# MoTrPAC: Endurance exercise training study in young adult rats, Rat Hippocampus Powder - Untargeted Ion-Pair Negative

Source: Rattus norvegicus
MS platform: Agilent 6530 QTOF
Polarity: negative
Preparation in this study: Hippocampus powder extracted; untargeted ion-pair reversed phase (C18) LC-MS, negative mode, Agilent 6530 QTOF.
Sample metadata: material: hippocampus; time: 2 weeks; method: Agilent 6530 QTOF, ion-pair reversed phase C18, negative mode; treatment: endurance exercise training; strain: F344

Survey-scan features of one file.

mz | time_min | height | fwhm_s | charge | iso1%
1011.311 | 8.67 | 2.3e3 | 10 | 1 | 54
970.035 | 8.67 | 1.8e3 | 6 | 1 | 29
614.048 | 8.67 | 1.6e3 | 10 | - | -
617.022 | 8.67 | 1.2e3 | 10 | - | -
690.033 | 8.67 | 1.0e3 | 9 | - | -
600.988 | 8.69 | 1.5e3 | 10 | - | -
1055.015 | 8.69 | 1.1e3 | 8 | - | -
130.945 | 8.71 | 1.9e3 | 14 | - | -
560.256 | 8.71 | 1.6e3 | 7 | - | -
685.964 | 8.71 | 1.2e3 | 9 | - | -
705.057 | 8.71 | 1.1e3 | 5 | - | -
853.219 | 8.74 | 2.4e3 | 8 | 1 | 38
306.076 | 8.76 | 2.9e3 | 9 | - | -
875.202 | 8.76 | 1.4e3 | 7 | 1 | 54
897.188 | 8.76 | 1.2e3 | 8 | - | -
528.139 | 8.77 | 1.8e3 | 7 | - | -
59.015 | 8.81 | 5.2e3 | 8 | - | -
710.346 | 8.87 | 1.2e3 | 17 | 1 | 43
115.004 | 8.89 | 3.5e3 | 7 | - | -
1036.007 | 8.91 | 4.1e3 | 7 | 1 | 24
462.066 | 8.91 | 1.8e3 | 7 | - | -
569.025 | 8.91 | 1.3e3 | 6 | - | -
484.049 | 8.91 | 1.1e3 | 6 | - | -
645.333 | 8.92 | 1.9e3 | 7 | - | -
328.046 | 8.96 | 1.9e3 | 6 | - | -
675.109 | 8.96 | 1.8e3 | 4 | 1 | 32
629.338 | 8.96 | 1.4e3 | 4 | - | -
528.138 | 8.97 | 1.8e3 | 4 | - | -
962.181 | 8.99 | 5.0e3 | 5 | 1 | 28
1002.170 | 8.99 | 4.0e3 | 4 | 1 | 59
740.084 | 8.99 | 2.3e3 | 4 | - | -
984.163 | 8.99 | 1.9e3 | 4 | 1 | 44
1024.151 | 8.99 | 1.8e3 | 6 | - | -
306.077 | 9.01 | 3.8e3 | 7 | 1 | 14
844.359 | 9.01 | 2.3e3 | 10 | - | -
974.204 | 9.01 | 1.6e3 | 9 | 1 | 49
733.051 | 9.01 | 1.6e3 | 11 | - | -
1118.304 | 9.01 | 1.5e3 | 5 | - | -
802.309 | 9.01 | 1.4e3 | 8 | - | -
671.074 | 9.01 | 1.4e3 | 12 | - | -
950.193 | 9.01 | 1.2e3 | 9 | - | -
996.171 | 9.01 | 1.2e3 | 12 | - | -
871.175 | 9.02 | 1.4e3 | 7 | 1 | 45
731.104 | 9.02 | 1.3e3 | 12 | 1 | 51
641.212 | 9.02 | 1.2e3 | 8 | - | -
1090.750 | 9.04 | 1.9e3 | 5 | 1 | 68
652.171 | 9.06 | 3.9e3 | 9 | 1 | 39
667.065 | 9.06 | 2.7e3 | 11 | 1 | 47
928.214 | 9.06 | 1.3e3 | 8 | 2 | 74
261.073 | 9.07 | 3.6e3 | 7 | - | -
275.089 | 9.07 | 1.6e3 | 4 | - | -
939.204 | 9.07 | 1.4e3 | 7 | 2 | 62
482.103 | 9.07 | 1.4e3 | 7 | - | -
948.174 | 9.07 | 1.4e3 | 8 | - | -
607.109 | 9.07 | 1.1e3 | 4 | - | -
601.217 | 9.09 | 2.5e3 | 5 | 1 | 35
564.289 | 9.09 | 1.7e3 | 4 | - | -
895.203 | 9.09 | 1.1e3 | 6 | - | -
554.123 | 9.11 | 5.2e3 | 7 | 1 | 29
1007.239 | 9.11 | 2.7e3 | 5 | 1 | 53
773.196 | 9.11 | 2.0e3 | 7 | - | -
395.088 | 9.11 | 1.8e3 | 6 | - | -
247.057 | 9.11 | 1.8e3 | 5 | - | -
661.126 | 9.11 | 1.7e3 | 6 | - | -
650.096 | 9.11 | 1.5e3 | 11 | - | -
881.190 | 9.12 | 1.5e3 | 7 | 1 | 50
1029.221 | 9.12 | 1.5e3 | 4 | - | -
753.082 | 9.12 | 1.3e3 | 17 | - | -
303.119 | 9.12 | 1.1e3 | 5 | - | -
1097.253 | 9.14 | 2.5e3 | 6 | 1 | 64
1119.233 | 9.14 | 2.3e3 | 6 | 1 | 53
734.068 | 9.14 | 1.1e3 | 15 | - | -
1141.215 | 9.16 | 1.1e3 | 5 | - | -
1038.022 | 9.17 | 4.0e3 | 7 | 1 | 32
279.010 | 9.17 | 1.8e3 | 7 | - | -
507.083 | 9.17 | 1.1e3 | 7 | - | -
397.036 | 9.19 | 2.5e3 | 6 | - | -
1148.221 | 9.19 | 1.2e3 | 6 | 1 | 56
130.945 | 9.21 | 1.3e3 | 11 | - | -
117.020 | 9.22 | 3.3e3 | 10 | - | -
844.163 | 9.22 | 2.2e3 | 6 | 1 | 40
304.061 | 9.22 | 1.7e3 | 7 | - | -
866.144 | 9.22 | 1.3e3 | 5 | 1 | 35
564.065 | 9.22 | 1.1e3 | 8 | - | -
1170.201 | 9.22 | 1.0e3 | 7 | 1 | 96
822.182 | 9.24 | 2.3e3 | 6 | 1 | 32
601.307 | 9.24 | 1.9e3 | 6 | - | -
768.128 | 9.26 | 1.2e3 | 9 | - | -
846.157 | 9.27 | 3.2e3 | 5 | - | -
868.141 | 9.27 | 1.3e3 | 4 | - | -
842.426 | 9.27 | 1.3e3 | 6 | - | -
236.023 | 9.27 | 1.2e3 | 5 | - | -
720.099 | 9.29 | 3.8e3 | 4 | 1 | 20
798.398 | 9.29 | 3.1e3 | 7 | 1 | 31
717.124 | 9.29 | 2.5e3 | 5 | - | -
783.092 | 9.29 | 2.2e3 | 5 | - | -
805.076 | 9.29 | 1.5e3 | 6 | 1 | 35
404.150 | 9.29 | 1.4e3 | 6 | - | -
754.371 | 9.29 | 1.3e3 | 9 | - | -
608.314 | 9.31 | 5.3e3 | 5 | 1 | 27
